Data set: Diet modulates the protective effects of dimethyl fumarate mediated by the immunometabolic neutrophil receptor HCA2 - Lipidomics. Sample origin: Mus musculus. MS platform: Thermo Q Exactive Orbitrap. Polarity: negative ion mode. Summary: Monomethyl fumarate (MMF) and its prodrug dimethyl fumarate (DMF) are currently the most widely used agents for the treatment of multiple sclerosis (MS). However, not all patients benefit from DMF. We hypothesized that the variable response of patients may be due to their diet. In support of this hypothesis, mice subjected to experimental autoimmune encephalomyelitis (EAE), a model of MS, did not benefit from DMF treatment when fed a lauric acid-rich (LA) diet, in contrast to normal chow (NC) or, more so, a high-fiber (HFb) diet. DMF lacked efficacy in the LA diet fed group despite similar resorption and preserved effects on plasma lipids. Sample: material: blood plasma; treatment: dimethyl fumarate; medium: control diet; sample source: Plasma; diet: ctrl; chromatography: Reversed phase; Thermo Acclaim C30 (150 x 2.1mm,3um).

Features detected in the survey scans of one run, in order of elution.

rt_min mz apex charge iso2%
8.94 866.5898 1.2e6 1 -
8.94 1549.1215 7.9e5 - -
8.94 847.5336 7.3e5 1 -
9.00 1584.1201 1.6e7 1 -
9.00 1612.1407 6.6e6 - -
9.00 864.5756 1.8e6 - -
9.00 1652.1081 1.2e6 1 -
9.00 849.6120 1.2e6 - -
9.00 2366.6750 1.1e6 - -
9.00 2435.6701 7.4e5 - -
9.05 802.4993 4.0e6 - -
9.05 2367.6859 3.6e6 1 93
9.05 2341.6709 2.8e6 1 -
9.05 846.5858 2.0e6 1 18
9.05 743.4877 1.8e6 1 -
9.05 802.4610 1.7e6 - -
9.11 802.5615 6.9e8 1 13
9.11 742.5395 1.0e8 1 12
9.11 1560.1210 9.3e7 1 49
9.11 2317.6726 1.6e7 1 108
9.11 870.5478 6.9e6 1 17
9.11 816.5758 6.3e6 1 15
9.11 804.5214 4.9e6 1 -
9.11 1628.1065 4.3e6 1 54
9.11 798.5295 1.8e6 1 -
9.11 2385.6582 1.6e6 1 -
9.11 749.5814 1.4e6 1 -
9.11 792.5269 1.2e6 1 54
9.11 1574.1344 1.1e6 1 62
9.11 257.6370 8.8e5 - -
9.11 2697.4459 8.3e5 - -
9.15 830.5344 4.8e6 1 9
9.15 722.5129 9.3e5 - -
9.20 738.5085 2.8e7 1 10
9.20 1586.1342 1.7e7 1 46
9.20 767.5588 7.4e6 - -
9.20 909.5501 7.3e6 1 17
9.20 2343.6833 4.1e6 1 104
9.20 834.5650 1.7e6 1 -
9.26 828.5762 1.3e8 1 14
9.26 768.5555 1.6e7 1 11
9.26 1613.1536 4.9e6 1 19
9.26 878.5915 3.4e6 1 -
9.26 1654.1240 2.8e6 1 51
9.26 2370.7051 2.1e6 1 46
9.26 2411.6720 1.0e6 1 96
9.26 1496.0680 9.1e5 1 53
9.33 896.5636 4.8e6 1 14
9.33 1680.1391 1.5e6 1 49
9.33 876.5760 1.2e6 - -
9.33 1522.0839 7.9e5 1 55
9.33 2437.6893 7.3e5 1 95
9.38 764.5235 1.1e7 1 -
9.38 864.5763 5.9e6 1 -
9.38 835.5339 2.3e6 1 13
9.38 964.5507 1.3e6 1 -
9.38 938.5362 1.2e6 1 -
9.38 1722.1114 1.1e6 1 42
9.38 832.5107 8.5e5 - -
9.43 780.5196 3.1e6 1 -
9.43 761.5822 1.3e6 1 -
9.49 1555.1634 2.0e6 1 -
9.49 806.5322 1.3e6 - -
9.49 933.5781 8.7e5 1 -
9.54 797.6051 1.1e8 1 13
9.54 737.5837 1.6e7 1 11
9.54 796.5992 6.8e6 - -
9.54 714.5086 6.6e6 1 9
9.54 836.5816 5.0e6 1 15
9.54 1550.2082 4.0e6 1 -
9.54 1706.1429 2.1e6 1 56
9.54 1581.1798 1.9e6 1 48
9.54 1643.1093 1.7e6 1 62
9.54 2390.7491 1.2e6 1 87
9.54 811.6195 1.1e6 1 -
9.54 736.5770 1.0e6 - -
9.60 885.5509 4.8e8 1 16
9.60 1772.1047 2.4e7 1 59
9.60 852.5768 1.5e7 1 -
9.60 1638.1532 1.3e7 1 48
9.60 1669.1267 7.4e6 1 48
9.60 1794.0858 3.4e6 1 55
9.60 2524.6987 1.9e6 1 -
9.60 1693.1260 1.8e6 1 95
9.60 2555.6678 1.4e6 1 105
9.60 2421.7207 1.2e6 1 87
9.60 2546.6782 1.2e6 1 86
9.60 1637.1498 1.1e6 - -
9.67 953.5378 1.1e7 1 16
9.67 740.5240 4.6e6 1 -
9.67 862.5970 3.6e6 1 12
9.67 790.5626 2.1e6 1 68
9.67 1737.1127 1.1e6 1 49
9.67 911.5648 1.0e6 1 -
9.73 746.5138 1.2e7 1 15
9.73 810.5664 6.7e6 1 -
9.73 1021.5243 1.8e6 1 17
9.73 343.9947 8.1e5 - -
9.73 750.5456 7.7e5 - -
9.73 814.5008 7.7e5 - -
9.78 772.5298 3.0e6 1 -
9.78 922.5801 8.5e5 - -
9.78 794.5703 8.3e5 1 -
9.83 861.5511 4.4e7 1 15
9.83 840.5775 1.5e7 1 15
9.83 780.5562 1.3e6 1 -
9.89 851.6299 4.9e6 1 16
9.89 929.5390 3.5e6 1 14
9.89 810.5307 1.6e6 1 -
9.89 997.5261 1.3e6 1 16
9.89 908.5645 1.3e6 1 21
9.89 1065.5134 8.0e5 1 -
9.94 709.5535 6.6e6 1 10
10.00 848.5462 1.8e6 1 -
10.00 777.5404 9.5e5 - -
10.10 812.5831 2.0e7 1 14
10.10 752.5612 2.6e6 1 12
10.10 786.5669 1.8e6 1 -
10.10 880.5696 1.6e6 1 16
10.10 948.5558 1.0e6 1 15
10.15 816.5776 2.5e7 1 13
10.15 838.5978 1.5e7 1 13
10.15 756.5560 2.9e6 1 10
10.15 884.5648 2.5e6 - -
10.15 906.5853 1.6e6 1 -
10.15 952.5519 1.2e6 - -
10.15 974.5729 8.9e5 1 -
10.21 473.4002 3.2e7 1 -
10.21 722.5145 1.0e7 1 12
10.21 519.4059 2.8e6 - -
10.21 790.5028 1.3e6 - -
10.21 843.5924 9.1e5 - -
10.28 748.5300 3.8e6 1 -
10.28 1082.5551 1.1e6 1 -
10.28 1650.1749 9.5e5 1 39
10.28 1672.1911 7.3e5 1 -
10.33 878.5932 1.9e8 1 17
10.33 818.5709 1.4e7 1 16
10.33 1712.1840 1.2e7 1 64
10.33 946.5798 1.1e7 1 17
10.33 1780.1703 4.1e6 1 63
10.33 1014.5674 3.2e6 1 -
10.33 904.6074 2.1e6 1 -
10.33 892.6076 2.0e6 1 18
10.33 868.5650 9.3e5 1 -
10.39 775.5983 1.4e7 1 12
10.39 887.5653 7.2e6 1 16
10.39 788.5821 4.7e6 1 11
10.39 1612.1496 4.2e6 1 59
10.39 715.5764 3.4e6 1 13
10.39 1609.1911 1.5e6 1 54
10.39 1680.1392 1.4e6 1 55
10.39 582.5108 1.2e6 - -
10.39 878.6826 1.1e6 - -
10.39 864.6132 8.8e5 1 -
10.39 2445.7394 7.3e5 1 -
10.43 778.5616 5.3e7 1 12
10.43 718.5400 9.5e6 1 10
10.43 1452.8575 2.4e6 1 38
10.43 846.5485 1.9e6 1 -
10.43 815.6006 9.3e5 - -
10.43 1512.1204 8.0e5 1 -
10.43 728.5605 7.3e5 1 -
10.50 824.5452 8.4e6 1 -
10.50 1638.1670 4.6e6 1 -
10.50 1538.1358 3.5e6 1 45
10.50 1706.1557 1.5e6 1 -
10.50 1606.1228 1.1e6 1 52
10.56 1426.8420 3.2e6 1 32
10.56 698.5140 1.7e6 1 -
10.56 2397.7338 8.5e5 1 108
10.60 804.5775 2.6e8 1 13
10.60 744.5559 3.6e7 1 11
10.60 1564.1524 2.0e7 1 47
10.60 872.5643 9.0e6 1 14
10.60 1632.1385 5.3e6 1 48
10.60 2323.7203 3.2e6 1 95
10.60 818.5949 2.2e6 1 -
10.60 1700.1273 1.9e6 1 50
10.60 2391.7074 1.6e6 1 100
10.60 724.5298 1.5e6 1 9
10.60 438.0982 1.3e6 - -
10.60 794.5447 9.3e5 - -
10.60 848.6028 8.3e5 1 -
10.60 2459.6955 7.5e5 1 106
10.67 899.5651 2.3e6 1 -
10.67 940.5515 1.9e6 1 18
10.67 1658.1552 8.0e5 1 82
10.72 1478.8725 6.1e6 1 40
10.72 1590.1668 2.6e6 1 52
10.72 1682.1560 2.4e6 1 56
10.72 827.6288 2.2e6 1 -
10.72 898.5793 1.3e6 - -
10.72 2373.7360 1.1e6 - -
10.72 2375.7421 1.0e6 1 -
10.72 1750.1428 7.4e5 - -
10.72 2400.7493 7.3e5 1 -
10.77 1614.1669 1.0e7 1 51
10.77 790.5406 4.8e6 1 16
10.77 2423.7497 2.1e6 1 -
10.83 854.5933 4.8e8 1 16
10.83 1664.1850 4.8e7 1 57
10.83 794.5715 4.5e7 1 13
10.83 868.6069 5.2e6 1 15
10.83 800.5461 3.0e6 1 -
10.83 844.5650 1.4e6 1 -
10.83 2449.7651 1.2e6 1 109
10.83 801.6124 1.1e6 1 -
10.83 871.5762 7.3e5 - -
10.88 922.5799 1.2e7 1 16
10.88 2473.7644 7.2e6 1 -
10.88 1732.1708 6.3e6 1 54
10.88 2541.7497 2.0e6 1 -
10.88 898.6186 1.4e6 1 13
10.88 1690.1979 1.2e6 1 57
10.94 832.5517 4.8e6 1 -
10.94 881.6110 4.0e6 1 8
10.94 1800.1576 1.9e6 1 58
10.99 990.5674 2.7e6 1 20
10.99 1452.8572 1.3e6 1 42
10.99 913.5823 9.5e5 - -
10.99 748.5301 8.9e5 - -
10.99 1058.5539 8.1e5 - -
11.05 1640.1825 1.1e7 1 65
11.05 853.6450 3.8e6 - -
11.05 887.5653 2.8e6 1 15
11.05 1708.1712 2.4e6 1 73
11.05 2494.7531 1.7e6 1 -
11.05 716.5235 1.1e6 1 -
11.10 2425.7645 2.2e6 1 -
11.10 1590.1689 1.1e6 1 -
11.15 830.5935 6.0e8 1 14
11.15 1616.1836 7.5e7 1 53
11.15 770.5712 7.0e7 1 13
11.15 2401.7658 1.2e7 1 -
11.15 844.6066 6.1e6 1 17
11.15 820.5629 2.1e6 1 35
11.15 874.6170 1.7e6 1 20
11.15 771.5179 1.2e6 1 18
11.15 1630.1972 7.7e5 1 53
11.15 266.9805 7.4e5 - -
11.21 898.5799 1.3e7 1 15
11.21 1684.1717 7.4e6 1 50
11.21 2469.7511 2.3e6 1 -
11.21 742.5381 8.6e5 1 -
11.25 862.5968 1.7e6 1 -
11.30 1552.1317 3.2e6 1 49
11.30 2337.7141 8.0e5 1 94
11.35 766.5405 2.5e7 1 12
11.35 1752.1583 2.1e6 1 55
11.35 1620.1086 9.3e5 1 56
11.38 863.5655 2.5e6 1 14
11.38 834.5660 2.2e6 1 16
11.38 834.5271 1.7e6 1 13
11.38 1466.8732 1.5e6 1 40
11.38 1820.1455 1.0e6 1 62
11.42 966.5680 3.8e6 1 15
11.48 808.5521 4.9e6 1 15
11.48 1034.5562 2.0e6 1 17
11.48 892.6091 1.8e6 1 19
11.48 1102.5435 1.1e6 1 22
11.53 471.3850 1.4e6 1 -
11.53 1498.9017 1.2e6 1 38
11.59 762.5677 9.4e5 1 -
11.64 742.5417 1.4e7 1 12
11.64 840.6145 2.9e6 1 15
11.64 810.5291 2.1e6 1 -
11.64 1440.8602 1.1e6 1 37
11.64 878.5163 9.2e5 1 -
11.68 866.6284 1.7e6 1 -
11.68 750.5463 1.5e6 1 12
11.74 880.6089 8.5e6 1 21
11.74 818.5942 3.9e6 1 21
11.74 948.5965 1.1e6 1 22
11.74 788.5831 8.7e5 1 -
11.80 856.6095 4.9e7 1 15
11.80 774.5462 2.0e7 1 14
11.80 924.5969 5.7e6 1 16
11.80 796.5878 4.0e6 1 13
11.80 864.6138 2.8e6 1 -
11.80 992.5844 2.6e6 1 19
11.80 842.5342 2.5e6 1 15
11.80 1060.5720 1.4e6 1 19
11.80 1668.2174 1.3e6 1 55
11.80 1736.2038 9.6e5 1 58
11.80 1586.1532 8.7e5 1 58
11.80 1128.5595 7.6e5 1 18
11.86 784.5519 1.2e6 1 15
11.86 910.5209 9.7e5 1 18
11.86 841.6469 8.9e5 1 17
11.91 838.5994 2.1e6 1 -
11.91 810.5675 2.0e6 1 14
11.97 764.5838 4.4e6 1 11
11.97 704.5622 8.4e5 1 9
12.02 790.5999 7.8e6 1 12
12.02 730.5784 1.1e6 1 11
12.02 1466.8769 8.5e5 1 38
12.06 868.6103 5.1e6 1 17
12.06 936.5985 8.4e5 1 -
12.20 700.5320 7.5e5 1 -
12.24 776.5636 8.4e6 1 14
12.24 844.5517 1.9e6 1 14
12.24 912.5395 9.9e5 1 15
12.24 980.5273 7.9e5 1 13
12.34 786.5682 8.6e5 1 -
12.40 750.5470 2.1e7 1 13
12.40 840.6156 5.2e6 1 15
12.40 818.5351 3.0e6 1 13
12.40 343.9954 8.0e5 1 -
12.46 1480.8938 3.8e7 1 39
12.46 844.6103 1.1e7 1 15
12.46 882.6263 4.3e6 1 17
12.46 1548.8796 4.2e6 1 40
12.46 1481.3946 1.7e6 1 -
12.46 1616.8669 1.3e6 1 45
12.46 912.5983 1.3e6 1 15
12.46 886.5222 9.7e5 1 15
12.46 784.5886 8.8e5 1 9
12.46 1549.3818 7.5e5 1 -
12.46 954.5103 7.3e5 1 -
12.63 829.6476 4.6e6 1 14
12.63 897.6353 8.5e5 1 13
12.68 1454.8774 2.6e7 1 38
12.68 1522.8637 3.2e6 1 40
12.68 1590.8505 1.1e6 1 39
12.68 1455.3790 8.3e5 1 -
12.73 806.5940 1.5e7 1 13
12.73 803.6308 5.0e6 1 13
12.73 874.5813 1.7e6 1 14
12.73 743.6087 9.4e5 1 12
12.73 942.5693 9.4e5 1 15
12.73 871.6192 7.4e5 1 14
12.79 816.6148 2.7e6 1 13
12.79 746.5722 1.8e6 1 10
12.84 752.5612 8.1e6 1 13
12.84 726.5460 4.3e6 1 11
12.84 820.5494 1.1e6 1 -
12.89 968.5839 2.6e6 1 17
12.94 832.6094 6.5e7 1 14
12.94 855.6608 4.6e7 1 16
12.94 772.5872 6.5e6 1 14
12.94 923.6488 6.1e6 1 17
12.94 900.5964 6.1e6 1 16
12.94 795.6389 5.5e6 1 13
12.94 1643.2696 2.4e6 1 60
12.94 1620.2144 1.7e6 1 59
12.94 1711.2560 1.7e6 1 59
12.94 971.6633 1.2e6 1 23
12.94 1688.2032 1.1e6 1 56
12.94 1666.3218 9.5e5 1 55
12.94 1779.2427 9.3e5 1 69
12.94 1756.1890 8.1e5 1 46
12.99 991.6362 2.5e6 1 17
12.99 1036.5717 1.5e6 1 18
13.05 1059.6238 1.3e6 1 22
13.05 572.4327 9.8e5 1 -
13.05 1104.5585 8.8e5 1 18
13.05 1127.6109 8.0e5 1 24
13.20 860.5837 1.5e6 1 16
13.20 1480.8920 9.5e5 1 74
13.24 858.6263 5.0e6 1 15
13.24 728.5628 3.3e6 1 12
13.24 926.6144 8.1e5 1 16
13.30 829.6480 6.2e6 1 14
13.30 882.6265 1.8e6 1 20
13.30 800.6295 1.5e6 1 14
13.30 897.6354 1.3e6 1 15
13.30 754.6230 1.0e6 1 13
13.30 769.6252 9.4e5 1 10
13.30 965.6230 7.6e5 1 17
13.41 744.5588 1.0e6 1 -
13.49 852.6624 3.3e6 1 16
13.49 806.6562 1.5e6 1 16
13.49 842.6333 7.9e5 1 29
13.67 862.6011 1.2e6 1 15
13.78 836.5849 2.1e6 1 15
13.78 890.6322 1.1e6 1 -
13.83 843.6642 5.8e6 1 15
13.83 911.6515 1.3e6 1 15
13.83 783.6412 7.8e5 1 13
13.83 826.6454 7.4e5 1 15
13.88 1468.8945 1.5e7 1 38
13.88 1536.8809 2.4e6 1 40
13.88 842.6760 2.0e6 - -
13.88 888.6822 1.2e6 1 14
13.88 1604.8677 1.0e6 1 40
14.02 778.5801 1.2e6 1 15
14.02 828.5970 7.3e5 1 -
14.08 816.6614 7.4e5 - -
14.11 817.6488 1.3e6 1 13
14.22 802.5796 6.5e6 1 15
14.22 870.5673 1.5e6 1 15
14.22 938.5554 8.1e5 1 18
14.22 846.6273 7.6e5 1 15
14.26 838.6008 1.9e6 1 17
14.30 892.6482 1.2e6 1 -
14.41 529.4646 1.4e7 1 8
14.41 780.5950 1.7e6 1 14
14.41 866.6321 8.6e5 1 -
14.50 911.6522 9.0e5 1 13
